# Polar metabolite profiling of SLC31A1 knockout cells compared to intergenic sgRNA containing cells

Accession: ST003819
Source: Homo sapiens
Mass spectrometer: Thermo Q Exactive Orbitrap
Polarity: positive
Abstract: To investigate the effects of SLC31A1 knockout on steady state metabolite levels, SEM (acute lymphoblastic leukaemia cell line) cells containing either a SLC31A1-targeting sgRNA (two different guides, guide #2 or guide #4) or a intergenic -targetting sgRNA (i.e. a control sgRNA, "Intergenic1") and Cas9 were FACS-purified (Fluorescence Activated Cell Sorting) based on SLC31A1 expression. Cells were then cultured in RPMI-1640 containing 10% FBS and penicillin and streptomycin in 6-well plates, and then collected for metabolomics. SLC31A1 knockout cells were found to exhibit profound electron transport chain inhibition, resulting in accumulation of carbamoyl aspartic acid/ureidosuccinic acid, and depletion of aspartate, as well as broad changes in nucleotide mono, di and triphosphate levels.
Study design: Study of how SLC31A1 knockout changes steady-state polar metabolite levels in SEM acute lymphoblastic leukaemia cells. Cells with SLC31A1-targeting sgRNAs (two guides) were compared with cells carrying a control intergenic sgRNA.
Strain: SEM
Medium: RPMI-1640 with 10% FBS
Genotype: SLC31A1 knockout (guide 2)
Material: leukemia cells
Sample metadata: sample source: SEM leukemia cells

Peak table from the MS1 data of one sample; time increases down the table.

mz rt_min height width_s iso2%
296.926 19.63 2.4e5 58 -
212.087 19.65 1.7e5 72 -
149.060 19.65 1.0e5 103 -
241.154 19.78 2.7e5 84 -
162.076 19.78 1.0e5 53 -
172.133 19.80 1.1e6 106 -
297.960 19.80 2.3e5 49 -
313.175 19.80 1.6e5 87 -
383.217 19.80 1.4e5 88 -
221.017 19.80 1.1e5 58 -
214.091 19.82 1.0e6 96 -
190.107 19.82 3.7e5 76 -
120.066 19.82 1.8e5 50 -
161.096 19.82 1.5e5 101 -
175.119 19.82 1.1e5 62 -
143.040 19.84 7.5e5 81 -
198.001 19.84 1.8e5 51 -
235.080 19.84 1.8e5 48 -
213.094 19.84 1.1e5 96 -
102.055 19.86 2.1e5 56 -
316.188 19.86 1.9e5 55 -
273.960 19.86 1.3e5 45 -
236.072 19.86 1.1e5 38 -
365.207 19.86 1.1e5 80 -
214.099 19.88 1.8e5 82 -
209.069 19.88 1.7e5 64 -
274.944 19.88 1.3e5 40 -
374.903 19.90 3.9e5 47 -
193.095 19.90 3.3e5 31 -
400.243 19.90 1.2e5 96 -
120.024 19.90 1.2e5 62 -
378.900 19.90 1.1e5 34 -
311.945 19.90 1.1e5 31 -
212.085 19.92 1.8e5 92 -
194.085 19.94 5.7e5 90 -
123.040 19.94 3.9e5 81 -
197.017 19.94 2.3e5 58 -
119.040 19.94 1.9e5 80 -
438.840 19.94 1.3e5 54 -
164.067 19.96 2.7e5 77 -
351.937 19.96 2.5e5 38 -
86.060 19.96 1.7e5 67 -
173.137 19.96 1.1e5 102 -
375.937 19.98 2.0e5 42 -
256.983 19.98 1.3e5 42 -
